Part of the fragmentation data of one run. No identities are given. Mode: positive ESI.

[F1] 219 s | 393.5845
strong (>30%): 136.0602 348.0699
medium (5-30%): 120.0792 137.0708 143.0826 148.0627 166.0731 178.0710 179.0490 184.0815 185.1681 211.1470 216.0759 232.0760 244.0911 254.1216 258.0008 272.1260 274.0786 278.1349 289.1412 295.0602 341.1216 349.0791 357.2642 359.1294 385.6763 391.1637

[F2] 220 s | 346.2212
strong (>30%): 346.2219
medium (5-30%): 86.0941 107.0865 132.1061 136.0622 149.0962 214.1187 229.1185 344.1963 344.2269
weak (<5%): 79.9075 85.0279 95.0479 116.0707 139.1102 161.0233 185.0809 198.1415 201.1193 230.1167 239.1755 247.9957 265.0237 290.7962 308.0803 327.2083 341.2008 341.8491

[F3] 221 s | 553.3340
strong (>30%): 553.3339
medium (5-30%): 147.1125 169.1318 197.1283 308.1588 343.2298
weak (<5%): 102.0574 129.0999 167.0914 170.1329 186.1242 194.0889 231.0315 248.1046 339.1912 344.1416 344.2510 380.1186 407.1528 457.8352 481.7679 500.2428 511.5312 514.0272 527.4973 544.6413 549.9342 550.2812

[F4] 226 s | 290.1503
strong (>30%): 85.0273 104.0521 290.1540
medium (5-30%): 120.0821 127.0810 129.1028 130.0457 142.9554 147.1122 148.0884 155.0815 169.7885 201.1039 201.1206 202.0702 210.9677 230.8211 233.9266 255.1364 256.1593 261.1550 265.0602 266.1089 267.0385 268.1245 269.1114 276.1636 288.1519

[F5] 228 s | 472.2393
strong (>30%): 129.0989 148.0583 344.1835 470.2915 472.2418
medium (5-30%): 120.0804 130.0894 136.0748 141.1031 147.1120 165.1063 169.1367 231.0973 347.2218 349.1810 392.2907 395.2191 398.7219 433.8069 453.1478 454.7603 457.2603 465.4775 467.2957 468.2975 469.5658 469.7342 470.3471

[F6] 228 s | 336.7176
strong (>30%): 86.0934 173.0906 336.7152
medium (5-30%): 84.0772 120.0795 125.0755 129.0998 169.1002 176.1065 178.1242 179.0819 185.1275 198.1247 201.0915 216.1408 223.1539 240.0542 243.1268 244.0109 245.0736 257.8214 288.1668 294.0277 301.1823 311.0112 319.1782 332.2070 335.1201

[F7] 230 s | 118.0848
strong (>30%): 118.0843
medium (5-30%): 96.5095

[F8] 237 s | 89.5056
strong (>30%): 87.0040
medium (5-30%): 81.9966 82.9955 86.0063

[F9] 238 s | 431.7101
strong (>30%): 431.7132
medium (5-30%): 102.0541 104.0538 106.0465 112.1098 129.1008 135.0918 144.0132 167.1059 183.1458 187.1028 197.0588 199.1405 200.1458 203.1028 228.1333 230.1046 241.0827 244.0238 260.1953 302.1857 366.1900 385.4524 389.1289 401.7513 428.8435 429.2698 429.8551

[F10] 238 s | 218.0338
strong (>30%): 84.0481 91.0495 98.9726 116.9931 120.0816 122.9760 154.9433 155.1157 158.9926 160.1029 161.0135 175.9747 176.0225 177.0114 178.9744 181.1275 195.0183 205.0566

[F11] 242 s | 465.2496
strong (>30%): 102.0551 129.1005 130.0483 147.1120 173.0555 187.1085 226.1171 244.1651 245.1633 272.1172 284.1279 379.2279 465.2466
medium (5-30%): 86.0978 127.0501 142.0836 145.0622 201.0887 277.1170 283.1396 299.1245 309.0956 380.2275 387.1500 393.2524 443.2318 444.2771 450.3005

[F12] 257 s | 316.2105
strong (>30%): 99.0790 316.2139
medium (5-30%): 84.0776 85.0265 86.0973 96.0878 108.9214 120.0816 121.0840 136.0635 145.0650 155.0119 171.1049 178.0639 180.9444 188.1129 206.0920 209.0973 213.9792 218.8058 229.0418 241.9638 248.0335 257.1347 271.1203 293.0549 304.0587 309.1133

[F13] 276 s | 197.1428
strong (>30%): 104.9982 155.9730 173.9828
medium (5-30%): 77.0329 83.0826 84.0133 86.9898 92.9664 97.0984 113.9801 117.0685 136.9285 140.9550 145.9796 155.9019 156.9650 172.9512 174.0064 174.9997 178.0404 183.0182 184.0250 190.9857 191.9908 197.1390
weak (<5%): 182.1908

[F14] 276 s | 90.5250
strong (>30%): 87.0024
medium (5-30%): 77.9973 78.0571 88.0219

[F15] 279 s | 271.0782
strong (>30%): 85.0270 271.0784
medium (5-30%): 85.0998 100.9875 126.0374 137.0561 151.1068 153.0124 169.0834 173.0222 182.0102 198.9843 203.0632 211.0871 214.0561 215.1230 221.9796 229.0450 230.0394 231.0403 245.1843 248.0312 253.1191 254.1768 256.1382 260.1902 269.1758

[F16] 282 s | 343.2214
strong (>30%): 343.2200
medium (5-30%): 86.0961 112.1126 129.0697 163.0694 172.0737 180.1044 182.1024 185.1177 186.0304 197.0808 214.0264 221.0789 225.1429 228.0485 241.0389 262.0354 264.0028 279.1101 281.1301 285.0627 305.2994 313.1116 320.9925 323.1028 324.0908 341.1039 341.2778

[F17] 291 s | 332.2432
strong (>30%): 85.0297 86.0297 115.0518 136.0597 149.0175 149.0511 166.0109 172.0139 178.0056 184.0727 208.9895 209.9744 211.1345 219.0942 224.0306 238.0493 247.8742 255.1549 261.9735 262.1049 265.0400 269.1241 270.1109 297.0413 304.0682 311.0543 320.0981 320.1297

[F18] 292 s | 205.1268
strong (>30%): 205.1285
medium (5-30%): 75.0252 103.0220 121.9640 123.1179 133.0645 144.9867 145.0570 151.0791 158.9714 159.0145 161.0907 161.9065 162.9857 163.0303 163.0613 164.0568 165.0131 168.0586 171.0438 178.1193 178.9980 183.0266 187.1118 188.1106 189.0025 189.0961 195.0301

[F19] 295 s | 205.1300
strong (>30%): 205.1264
medium (5-30%): 85.0258 97.9905 128.0881 143.0007 145.0074 146.0191 158.9692 162.0027 163.9675 172.0461 175.0774 178.1172 183.0217 183.9831 193.0240
weak (<5%): 145.0630 162.9807

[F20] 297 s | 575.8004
strong (>30%): 129.1021 221.1287 249.1233 575.8002
medium (5-30%): 84.0827 110.0713 120.0798 147.0790 171.1090 176.1073 181.0938 201.1206 209.0901 215.1409 222.1276 226.1533 227.1047 244.1249 276.1656 376.1932 483.5522 487.2399 513.5185 513.7737 514.0159 514.5289 544.2643 573.3069

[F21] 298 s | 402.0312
strong (>30%): 379.0161
medium (5-30%): 115.0393 129.0973 159.0049 160.9944 176.9850 182.9922 207.1252 210.0974 223.0224 224.9480 241.8766 258.9571 284.9579 290.1266 299.0604 317.0673 326.1065 342.6673 361.0176 376.2002 379.9883 380.0141 381.0190 382.0455 387.1738 400.1954 400.2304

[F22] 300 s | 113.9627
strong (>30%): 113.9624
medium (5-30%): 81.9969 90.0222 90.9416 100.9432 104.0120

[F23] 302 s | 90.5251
strong (>30%): 87.0028
medium (5-30%): 82.9961 86.9878 88.0042 88.0247

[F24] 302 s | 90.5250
strong (>30%): 87.0033
medium (5-30%): 77.9872 77.9978 88.0056

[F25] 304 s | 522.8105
strong (>30%): 129.1013 415.7530 522.8102
medium (5-30%): 86.0621 147.8857 169.1334 187.1070 197.1296 214.1188 215.1007 313.1677 320.3009 378.0288 390.2158 393.9882 416.2627 416.7708 426.7107 448.1360 466.2577 484.9410 489.4836 498.4919 507.4955 508.0099 511.2894 513.6168 517.7092

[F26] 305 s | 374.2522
strong (>30%): 372.2361 374.2545
medium (5-30%): 130.0464 144.1021 148.0409 173.0317 184.0758 193.1216 213.0384 221.0456 229.1467 240.1594 243.1148 251.1236 251.9948 256.9905 261.1301 273.0594 281.0829 297.1606 302.0542 310.9791 316.9805 320.1349 338.0974 341.1382 353.8701 371.8516

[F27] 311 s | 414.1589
strong (>30%): 122.0253 254.1230 275.1270 284.1329 293.1397
medium (5-30%): 124.0224 183.0968 196.0974 225.0987 226.1080 233.1159 239.1134 240.1228 281.1277 299.1403 412.1848
weak (<5%): 123.0259 197.1059 211.0046 219.1177 224.0937 238.1089 241.1261 261.1400 276.1336 297.1284 300.1405 354.1503

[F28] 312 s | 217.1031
strong (>30%): 217.1014
medium (5-30%): 130.9845 137.0120 140.0020 145.0978 151.9375 163.1078 169.1037 173.9586 190.9806 194.1450 197.0084 201.1046

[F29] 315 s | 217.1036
strong (>30%): 217.1052
medium (5-30%): 95.0859 98.9790 128.9870 133.9264 134.9290 142.9582 143.0857 156.9738 157.1032 159.0116 173.9857 174.9816 177.0188 193.0139 194.9813 195.9598 196.0486 215.0479

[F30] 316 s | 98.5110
strong (>30%): 86.0032 96.0093

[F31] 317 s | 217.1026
strong (>30%): 217.1064
medium (5-30%): 104.9757 105.0372 135.9258 140.0047 152.9763 155.0028 157.0089 158.0106 159.0023 163.0765 170.9837 175.0191 177.0534 182.9596 193.0243 193.1163 194.9841 195.0178 195.9860 200.0487 208.0835

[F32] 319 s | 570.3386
strong (>30%): 184.0725 570.3397
medium (5-30%): 93.0478 104.1039 124.9992 129.0989 186.0929 192.1443 227.1240 299.1349 362.1165 378.1700 412.2146 415.4647 424.7236 452.2490 487.4985 487.6841 501.4962 502.6989 526.5094 537.5762 552.3297 567.6992 568.3210
weak (<5%): 165.9803 244.1268 383.0193

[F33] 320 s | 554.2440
strong (>30%): 554.2462
medium (5-30%): 120.0847 129.1006 156.0773 159.0962 244.0972 302.9380 344.1404 372.6576 373.1945 374.1926 395.0443 403.6525 424.7012 425.2064 426.1815 500.2162 505.1834 506.2217 516.5837 518.2355 527.9920 536.2281 537.2329 539.2573 547.0300 547.7776 551.3452

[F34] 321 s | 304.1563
strong (>30%): 86.0942 107.0809 130.9901 202.0047 202.0659 223.0902 225.0717 247.2247 257.0852 258.1157 260.9978 274.0591 287.1288 304.1588
medium (5-30%): 134.1051 157.1220 179.0419 184.0633 201.0058 211.1282 213.1104 227.0643 231.1301 239.0016 239.1062 240.0248 263.1144 287.1102

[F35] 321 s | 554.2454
strong (>30%): 86.0946 554.2428
medium (5-30%): 135.1149 136.0761 142.9286 195.0892 196.0799 210.9710 226.1523 242.1837 248.1033 303.1349 358.1386 413.6549 475.0613 482.6658 490.0827 490.9094 498.4811 500.2003 508.8041 511.0146 518.2166 519.2271 522.5573 536.2377 551.9005 552.4304

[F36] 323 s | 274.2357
strong (>30%): 238.2113 256.2264 274.2357
medium (5-30%): 97.1020 115.0732 123.1215 124.0074 140.0100 142.9548 147.0012 148.9994 150.9639 152.0119 155.0108 172.1342 175.1512 185.0915 193.9767 209.0429 217.0203 226.0451 230.1296 237.0261 237.1452 249.8318 251.0400 257.2304 261.9418

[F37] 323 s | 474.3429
strong (>30%): 474.3455
medium (5-30%): 85.0294 110.0685 120.0787 125.0959 148.1085 148.9559 149.1246 161.0617 166.1344 182.1197 184.0766 208.1717 222.1343 235.0704 237.1314 248.0973 261.1111 284.0931 297.1114 327.1485 334.0821 339.1876 351.1114 382.6771 415.2089 417.1906 450.6802

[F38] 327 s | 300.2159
strong (>30%): 241.1449 300.2184
medium (5-30%): 83.0776 85.0282 119.0840 125.9868 139.1104 140.1145 144.0980 152.0677 171.1192 172.9499 184.0731 186.1074 206.0821 211.0638 211.1436 240.1430 242.1387 253.0090 255.0769 255.1490 264.2255 279.0875 282.1477 296.0396 296.1385 298.1333

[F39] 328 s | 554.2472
strong (>30%): 554.2419
medium (5-30%): 86.0945 126.0195 131.0860 154.0841 166.0843 200.1353 215.0509 308.1134 321.1163 333.0648 333.1468 387.0781 446.1598 498.2162 499.1507 506.0296 512.2546 516.1094 518.2242 519.2275 522.7531 527.9850 536.2313 537.3605 541.4006 551.7959 552.2283

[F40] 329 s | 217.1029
strong (>30%): 217.1025
medium (5-30%): 84.9593 95.0099 98.9772 100.9949 123.0818 127.0938 133.9266 134.9601 140.0012 155.9716 157.9658 158.9937 162.9840 175.1553 176.0185 177.0066 182.0577 183.1312 191.9960 195.9578 198.9371 200.9853 214.0205
weak (<5%): 180.9116

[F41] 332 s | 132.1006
strong (>30%): 86.0950 132.1029
medium (5-30%): 110.0209 113.9634 120.0274

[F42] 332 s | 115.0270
strong (>30%): 74.9304 90.9464 100.9423 101.0064

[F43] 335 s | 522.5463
strong (>30%): 86.0937 129.1013 131.0828 159.0727 171.0776 342.2429 374.2275 424.2390 517.7889 518.0424 522.5411
medium (5-30%): 173.1224 184.0709 227.0994 233.9041 244.1272 255.1410 295.2018 304.1823 317.6939 330.1557 431.9628 433.7600 445.2396 468.2596 479.7158 484.2887 513.7877

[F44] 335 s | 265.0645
strong (>30%): 265.0631
medium (5-30%): 86.9902 124.1180 128.0645 135.0948 147.1087 151.0753 161.0742 163.9613 178.0721 180.9270 199.1240 201.0241 202.1555 203.1426 217.1353 219.0534 225.9792 239.0588 243.1225 248.1713 263.1308

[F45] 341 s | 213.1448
strong (>30%): 213.1443
medium (5-30%): 130.0824 134.9929 159.9565 164.0010 173.0927 180.0736 185.0180 194.1537
weak (<5%): 154.9548

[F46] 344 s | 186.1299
strong (>30%): 145.1048 163.0149 163.0941 163.1121 181.1223 186.1291
medium (5-30%): 98.9732 127.0894 128.9721 130.0055 140.0046 140.9993 144.9803 145.0097 145.1630 146.1060 146.9937 158.0189 162.0330 162.9716 162.9915 163.0762 164.0253 164.0644 166.0288 167.9777 173.0661 183.0111

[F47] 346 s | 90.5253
strong (>30%): 87.0022
medium (5-30%): 78.0014 79.0031 88.0212

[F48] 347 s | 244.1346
strong (>30%): 244.1360
medium (5-30%): 80.9453 82.0265 107.0828 121.0999 132.0115 139.1388 140.1422 149.9545 170.1187 172.9724 175.0434 179.0068 184.0413 184.0739 189.9847 193.9862 195.1127 198.1307 203.0199 217.0513 221.1068 228.1083 230.0994 232.0654 234.0656 234.1233
weak (<5%): 173.0247

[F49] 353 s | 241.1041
strong (>30%): 241.1021
medium (5-30%): 85.0283 98.9731 139.9981 155.0195 155.0589 158.0119 158.9954 159.9410 168.8190 177.0029 180.9846 183.0103 195.0202 198.0020 206.9746 218.9993 220.0844
weak (<5%): 222.0358

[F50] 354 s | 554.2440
strong (>30%): 554.2457
medium (5-30%): 500.2166 518.2264 519.2307 536.2363 538.2823
weak (<5%): 147.1167 148.0058 184.0717 197.1316 205.9808 229.1077 395.2551 413.2710 484.2486 501.2148 502.2103 502.2569 503.2651 504.2038 513.2136 520.2328 521.2687 537.2387 538.2390 539.2745 552.3315 552.3805

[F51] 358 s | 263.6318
strong (>30%): 122.0790 160.8130 214.2134
medium (5-30%): 88.0733 130.9999 136.9501 142.0831 144.9738 157.9660 160.9992 161.1279 164.0144 166.0218 175.9835 181.0516 191.0469 192.9832 203.0243 204.1461 209.1217 211.9008 214.1877 222.0085 227.1817 230.9473 241.9629 254.9858 259.1340

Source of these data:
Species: Mus musculus
Mass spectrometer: maXis
Dataset: CalTech murine model autism study
